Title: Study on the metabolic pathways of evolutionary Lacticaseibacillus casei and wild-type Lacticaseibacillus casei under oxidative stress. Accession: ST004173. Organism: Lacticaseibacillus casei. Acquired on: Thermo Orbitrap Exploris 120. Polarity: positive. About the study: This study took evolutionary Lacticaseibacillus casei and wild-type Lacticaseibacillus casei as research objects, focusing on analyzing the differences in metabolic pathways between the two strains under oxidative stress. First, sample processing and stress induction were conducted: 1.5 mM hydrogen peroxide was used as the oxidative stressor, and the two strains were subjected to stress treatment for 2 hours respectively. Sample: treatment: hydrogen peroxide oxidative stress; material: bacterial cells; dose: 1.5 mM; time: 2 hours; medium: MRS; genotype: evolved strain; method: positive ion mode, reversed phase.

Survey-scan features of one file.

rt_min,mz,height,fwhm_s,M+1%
3.25,552.7498,2.0e6,1,76
3.25,305.1572,1.0e7,2,16
3.25,561.7994,5.8e6,2,78
3.25,292.1392,4.9e6,4,-
3.25,352.1505,4.7e6,2,-
3.25,316.1868,3.8e6,4,-
3.25,470.2251,3.7e6,2,-
3.25,322.1762,3.6e6,2,-
3.25,592.2824,3.5e6,3,59
3.25,346.2338,2.9e6,2,-
3.25,681.3580,2.7e6,2,-
3.25,315.2039,2.4e6,2,-
3.25,630.3098,2.4e6,2,-
3.25,636.3029,2.3e6,4,-
3.25,271.1774,2.2e6,2,-
3.25,344.2281,2.1e6,2,-
3.25,554.2469,2.1e6,3,-
3.25,261.6494,1.9e6,6,-
3.26,846.8804,1.1e7,3,79
3.26,774.3627,8.3e6,2,59
3.26,316.2120,7.3e6,2,20
3.26,848.7503,5.5e6,2,107
3.26,665.3143,4.2e6,2,-
3.26,775.7141,3.4e6,2,77
3.26,295.1654,3.2e6,2,-
3.26,814.3964,2.7e6,2,51
3.26,525.3047,2.5e6,2,-
3.26,690.3448,2.1e6,2,-
3.26,333.1596,2.0e6,3,-
3.26,382.1613,2.0e6,3,-
3.26,360.2232,8.5e6,3,17
3.26,721.6953,4.6e6,3,110
3.26,808.4170,3.4e6,2,65
3.26,294.1450,3.4e6,2,-
3.26,197.1284,2.6e6,2,-
3.26,783.3665,2.3e6,3,-
3.26,659.2886,2.2e6,2,59
3.26,883.7604,2.2e6,4,142
3.26,835.0751,2.1e6,4,55
3.26,936.4819,2.1e6,2,-
3.26,778.7200,1.9e6,3,71
3.27,330.1663,9.1e6,2,16
3.27,281.1133,7.7e6,2,-
3.27,598.3201,7.2e6,2,32
3.27,642.3104,6.9e6,2,34
3.27,468.7438,5.6e6,3,53
3.27,388.2543,3.9e6,4,-
3.27,322.6664,2.8e6,2,-
3.27,769.7182,2.7e6,3,204
3.27,373.2811,2.0e6,5,-
3.27,261.1234,9.0e6,2,19
3.27,289.6464,6.6e6,2,29
3.27,669.0055,6.1e6,3,99
3.27,387.2240,4.5e6,5,-
3.27,114.0914,4.3e6,2,-
3.27,433.7407,4.3e6,2,45
3.27,842.9009,3.7e6,2,104
3.27,417.2348,3.0e6,5,-
3.27,756.8758,2.9e6,2,79
3.27,504.2437,2.8e6,1,-
3.27,321.6585,2.6e6,2,-
3.27,568.3101,2.6e6,2,-
3.27,415.2189,2.5e6,4,-
3.27,417.1938,2.3e6,2,-
3.28,300.1920,9.0e6,3,14
3.28,500.2410,8.5e6,2,44
3.28,385.7298,5.2e6,2,54
3.28,418.2194,4.6e6,3,46
3.28,623.7889,4.3e6,3,82
3.28,338.1350,3.4e6,3,-
3.28,637.3238,3.4e6,2,116
3.28,835.4339,3.3e6,3,45
3.28,399.2361,3.3e6,2,-
3.28,525.2903,3.1e6,1,54
3.28,782.8664,3.0e6,3,-
3.28,353.1643,2.9e6,2,-
3.28,342.2125,2.7e6,3,-
3.28,682.3226,2.5e6,3,-
3.28,211.1077,2.4e6,2,-
3.28,373.2084,2.3e6,3,-
3.28,515.2833,2.3e6,4,-
3.28,602.8011,2.0e6,2,-
3.28,663.6735,1.9e6,3,115
3.28,824.4114,1.1e7,3,108
3.28,229.1184,8.8e6,2,-
3.28,673.3524,7.8e6,2,-
3.28,602.6460,5.4e6,3,57
3.28,227.1391,3.2e6,2,-
3.28,204.1231,3.0e6,2,-
3.28,389.7087,2.9e6,3,49
3.28,314.1812,2.3e6,2,-
3.28,257.1446,2.0e6,2,-
3.29,366.2084,1.4e7,2,37
3.29,474.2564,9.2e6,2,25
3.29,874.4538,6.6e6,2,89
3.29,778.4132,6.2e6,2,43
3.29,472.2766,3.0e6,2,-
3.29,596.3404,2.8e6,2,-
3.29,191.6261,2.5e6,4,-
3.29,187.1441,1.4e7,4,17
3.29,440.2323,1.3e7,2,49
3.29,639.3282,1.3e7,2,68
3.29,879.4587,9.7e6,2,51
3.29,551.7807,8.1e6,3,64
3.29,265.1546,5.9e6,2,19
3.29,385.2448,2.9e6,3,-
3.29,854.8780,2.6e6,3,98
3.29,553.3015,2.6e6,2,-
3.29,667.8397,2.5e6,2,74
3.29,470.2974,2.4e6,3,-
3.29,368.7031,2.1e6,2,48
3.30,316.2232,9.5e6,2,16
3.30,345.2134,8.5e6,3,-
3.30,669.3578,8.2e6,2,41
3.30,332.2182,5.0e6,2,17
3.30,549.7992,2.7e6,2,107
3.30,514.2569,2.1e6,2,49
3.30,553.8036,9.6e6,2,62
3.30,306.6713,5.6e6,2,38
3.30,630.3279,5.6e6,3,42
3.30,803.9085,5.5e6,2,92
3.30,740.3959,4.2e6,2,32
3.30,453.1618,3.4e6,4,-
3.30,624.3363,2.8e6,2,29
3.30,743.3570,2.0e6,2,49
3.31,367.1967,8.7e6,2,20
3.31,496.2650,6.5e6,3,63
3.31,685.3863,3.9e6,3,30
3.31,440.2508,3.2e6,3,-
3.31,499.2590,3.1e6,2,53
3.31,352.1868,3.1e6,2,-
3.31,292.6922,3.0e6,2,-
3.31,389.1785,2.9e6,2,-
3.31,724.3148,2.6e6,2,46
3.31,669.3218,2.4e6,1,101
3.31,564.2977,1.9e6,3,121
3.31,295.1290,1.4e7,2,15
3.31,838.8830,7.6e6,2,85
3.31,384.2226,6.5e6,3,19
3.31,201.1471,5.3e6,5,19
3.31,412.2531,5.0e6,2,19
3.31,719.8502,4.6e6,2,65
3.31,450.2447,3.4e6,3,-
3.31,383.1925,2.9e6,2,-
3.31,391.1976,2.5e6,5,-
3.31,376.2180,2.4e6,1,-
3.31,401.2398,2.4e6,4,-
3.31,452.2134,2.3e6,2,48
3.31,519.2556,2.1e6,2,-
3.31,432.7325,1.4e7,2,42
3.31,553.2844,7.3e6,2,34
3.31,864.4590,6.2e6,2,40
3.31,588.8043,4.5e6,2,65
3.31,330.2125,3.4e6,2,-
3.31,161.1074,3.4e6,2,-
3.31,383.2292,2.9e6,3,-
3.31,292.1294,2.6e6,2,-
3.32,449.2395,5.2e6,2,-
3.32,293.1477,4.5e6,3,24
3.32,144.0808,3.8e6,2,-
3.32,454.2659,2.8e6,2,-
3.32,652.8338,2.6e6,3,74
3.32,610.3257,2.6e6,2,63
3.32,585.2883,1.5e7,2,29
3.32,626.3515,6.4e6,2,31
3.32,253.1646,4.1e6,2,-
3.32,298.2226,2.6e6,2,-
3.33,682.3710,9.7e6,2,59
3.33,394.7109,7.3e6,2,40
3.33,326.2074,6.3e6,4,-
3.33,812.4181,2.3e6,2,-
3.33,245.1860,1.5e7,2,14
3.33,342.1899,8.5e6,2,39
3.33,548.7486,7.0e6,2,48
3.33,326.1711,3.1e6,3,-
3.33,235.1077,2.6e6,2,-
3.33,741.3815,2.1e6,3,-
3.33,366.2013,2.0e6,3,-
3.33,736.8548,1.9e6,3,74
3.34,580.2724,5.3e6,3,-
3.34,785.8792,5.2e6,2,100
3.34,284.1856,4.3e6,2,54
3.34,237.1233,3.6e6,2,-
3.34,584.2844,2.8e6,3,74
3.34,650.2833,2.6e6,2,48
3.34,292.4429,2.4e6,3,-
3.34,293.1655,2.2e6,2,-
3.34,529.2983,1.3e7,2,22
3.34,262.1186,1.3e7,2,15
3.34,404.2488,9.0e6,4,20
3.34,857.0897,8.2e6,3,147
3.34,823.7391,3.1e6,3,96
3.34,541.2979,2.8e6,2,32
3.34,432.2803,2.8e6,4,-
3.34,287.1609,2.3e6,3,-
3.34,659.3254,2.2e6,3,47
3.34,614.3151,2.2e6,3,-
3.34,863.0517,2.1e6,3,146
3.34,409.2047,2.1e6,3,-
3.34,779.8587,2.0e6,3,68
3.35,349.1833,9.7e6,2,18
3.35,300.1994,9.2e6,2,44
3.35,388.2541,3.3e6,2,-
3.35,597.8097,2.4e6,2,53
3.35,599.3903,2.3e6,2,-
3.35,846.8794,2.3e6,2,42
3.35,781.9184,1.5e7,2,77
3.35,746.3550,1.4e7,2,44
3.35,511.2880,7.3e6,2,20
3.35,373.6807,5.9e6,2,34
3.35,295.1655,3.9e6,2,24
3.35,292.1921,3.4e6,3,-
3.35,608.3409,3.2e6,2,29
3.35,672.8253,3.0e6,2,88
3.35,753.9077,2.8e6,3,71
3.35,436.2294,2.8e6,3,39
3.35,389.2547,2.5e6,2,61
3.35,728.8578,2.1e6,2,88
3.35,478.9283,2.1e6,2,68
3.35,871.4549,2.1e6,2,-
3.35,228.1787,2.0e6,11,-
3.35,335.6977,1.9e6,2,-
3.36,739.8497,1.2e7,3,95
3.36,525.3034,7.2e6,2,30
3.36,634.2831,6.6e6,2,40
3.36,553.3344,5.3e6,2,38
3.36,277.1708,4.9e6,2,30
3.36,435.2249,4.0e6,3,-
3.36,204.1363,3.7e6,7,-
3.36,771.8633,3.4e6,3,115
3.36,490.7561,2.6e6,2,49
3.36,306.1448,2.1e6,2,-
3.36,352.1866,1.9e6,3,-
3.36,836.9381,4.7e6,3,83
3.36,276.1343,2.9e6,2,-
3.36,559.3096,2.5e6,2,-
3.37,294.8610,1.4e7,2,65
3.37,525.2675,1.2e7,2,29
3.37,640.8105,8.1e6,2,67
3.37,278.1605,5.1e6,2,28
3.37,577.6347,2.0e6,3,-
3.37,318.2025,1.2e7,6,15
3.37,557.3300,9.3e6,2,31
3.37,474.2272,7.3e6,2,54
3.37,947.4476,5.8e6,2,53
3.37,493.2324,5.7e6,2,24
3.37,441.7879,3.3e6,2,54
3.37,913.9341,2.8e6,3,83
3.37,723.4044,2.7e6,2,-
3.37,445.1932,2.0e6,4,-
3.38,580.7649,7.2e6,3,57
3.38,403.2551,5.6e6,2,-
3.38,600.3360,5.4e6,2,28
3.38,407.2395,2.7e6,3,-
3.38,752.8928,2.6e6,3,110
3.38,551.7616,2.5e6,2,77
3.38,202.1801,2.4e6,2,-
3.38,500.3084,2.3e6,2,22
3.38,320.1892,2.2e6,2,-
3.38,796.3824,1.9e6,3,-
3.38,524.7752,5.4e6,2,-
3.38,488.2709,4.9e6,4,23
3.38,280.1856,4.8e6,2,50
3.38,560.2928,3.7e6,3,37
3.38,358.2074,3.6e6,2,-
3.38,417.2347,3.0e6,5,25
3.38,639.3721,2.8e6,2,33
3.38,680.3126,2.6e6,2,73
3.38,454.2663,2.5e6,3,-
3.38,249.1234,2.0e6,2,-
3.38,229.1547,1.2e7,2,14
3.38,555.2454,9.6e6,4,29
3.38,433.2047,7.9e6,2,21
3.38,404.2221,5.5e6,2,45
3.38,780.4263,5.1e6,2,41
3.38,541.2620,4.9e6,2,47
3.38,807.4373,4.8e6,2,35
3.38,728.3941,3.1e6,3,43
3.38,372.1768,2.5e6,2,-
3.38,577.3002,2.4e6,4,-
3.39,684.3563,6.1e6,2,45
3.39,547.2979,5.4e6,3,33
3.39,879.9376,3.1e6,2,94
3.39,386.6957,2.5e6,2,29
3.39,380.2181,2.3e6,2,-
3.39,357.1771,2.3e6,3,-
3.39,773.3646,1.9e6,2,-
3.39,775.3683,1.0e7,3,80
3.39,346.1974,8.4e6,6,-
3.39,265.1546,8.2e6,2,16
3.39,594.2836,7.9e6,4,27
3.39,217.0972,7.6e6,2,14
3.39,501.2194,5.9e6,2,26
3.39,735.3312,3.9e6,3,40
3.39,539.3194,3.5e6,2,-
3.39,334.1760,2.9e6,6,20
3.39,547.2522,2.6e6,2,-
3.39,638.3154,2.6e6,2,44
3.39,537.3037,2.5e6,3,-
3.39,772.3902,2.4e6,3,-
3.39,309.5366,2.2e6,3,-
3.39,394.2338,1.9e6,2,-
3.40,360.2127,8.4e6,5,16
3.40,722.3185,6.7e6,2,46
3.40,445.2247,5.4e6,2,54
3.40,374.2386,4.2e6,2,18
3.40,477.2711,4.1e6,2,33
3.40,599.3907,3.3e6,2,-
3.40,403.2191,3.0e6,3,-
3.40,407.7321,2.9e6,2,49
3.40,479.2975,2.1e6,2,-
3.40,476.3068,2.0e6,4,-
3.40,628.3308,9.5e6,3,30
3.40,448.2756,8.6e6,4,19
3.40,757.3688,7.5e6,2,83
3.40,467.2141,1.9e6,2,-
3.41,642.3464,7.8e6,3,34
3.41,964.4697,3.2e6,2,110
3.41,430.2655,1.9e6,5,-
3.41,619.3112,1.9e6,2,48
3.41,243.1340,7.6e6,3,13
3.41,552.2538,5.7e6,3,52
3.41,320.1607,4.6e6,2,19
3.41,336.1919,3.2e6,2,-
3.41,633.3263,2.3e6,2,38
3.42,610.3565,1.2e7,2,36
3.42,667.3782,8.3e6,2,34
3.42,314.2175,6.2e6,2,19
3.42,263.1028,5.7e6,2,-
3.42,729.3432,5.3e6,2,81
3.42,244.6576,4.1e6,2,22
3.42,692.3252,4.1e6,2,38
3.42,496.7749,3.9e6,2,62
3.42,597.2886,3.8e6,2,34
3.42,771.3903,3.8e6,3,-
3.42,546.2948,3.4e6,2,-
3.42,716.8815,2.8e6,2,72
3.42,428.7245,2.7e6,2,33
3.42,448.2317,2.0e6,2,65
3.42,813.4374,2.0e6,3,-
3.42,455.2143,1.2e7,2,28
3.42,853.4132,9.6e6,2,96
3.42,529.2984,8.7e6,2,26
3.42,297.1908,5.3e6,2,-
3.42,432.2804,4.5e6,2,21
3.42,856.4427,3.8e6,2,49
3.42,487.2403,3.8e6,2,39
3.42,342.2493,3.5e6,2,-
3.42,658.3554,3.2e6,2,62
3.42,810.4077,2.1e6,2,76
3.43,781.8945,1.4e7,3,87
3.43,278.1857,5.3e6,2,32
3.43,657.3574,4.7e6,2,-
3.43,594.7898,3.3e6,2,43
3.43,451.2200,2.0e6,3,-
3.43,817.8939,2.0e6,2,114
3.43,330.2389,1.2e7,3,18
3.43,492.2089,8.8e6,2,23
3.43,307.6792,7.1e6,2,31
3.43,358.1611,6.5e6,2,15
3.43,277.1184,4.1e6,2,-
3.43,302.1501,4.0e6,2,23
3.43,427.2189,2.6e6,2,-
3.43,674.3514,2.3e6,3,41
3.43,897.4443,2.1e6,3,52
3.43,738.3121,1.9e6,2,-
3.44,703.3762,1.5e7,3,72
3.44,762.3493,5.0e6,2,42
3.44,635.2857,3.5e6,2,30
3.44,318.1465,2.7e6,2,40
3.44,803.4073,2.1e6,2,-
3.44,700.3535,2.0e6,2,-
3.44,229.0971,4.6e6,2,-
3.44,532.2973,3.9e6,4,26
3.44,403.2551,3.0e6,2,-
3.44,564.6162,2.9e6,3,86
3.44,723.4049,2.2e6,2,-
3.44,653.0229,2.1e6,2,94
3.44,185.1285,2.0e6,2,-
3.45,100.0757,1.4e7,41,-
3.45,731.8521,3.9e6,3,84
3.45,272.1857,3.0e6,2,22
3.45,478.2492,2.6e6,3,86
3.45,723.8890,2.4e6,3,-
3.45,413.7268,3.5e6,3,57
3.45,402.2334,3.0e6,2,-
3.45,411.2300,2.8e6,2,53
3.45,431.2499,2.8e6,4,-
3.45,802.9062,2.2e6,2,-
3.45,398.2384,2.0e6,2,-
3.45,381.2118,2.0e6,2,-
3.45,651.8022,7.0e6,3,73
3.45,113.0961,6.1e6,2,-
3.45,344.1340,5.8e6,3,19
3.45,649.8044,5.3e6,3,67
3.45,821.4521,4.8e6,2,45
3.45,352.1868,2.9e6,5,-
3.45,391.1975,2.7e6,2,22
3.45,322.2119,2.6e6,2,32
3.45,956.4719,2.1e6,2,113
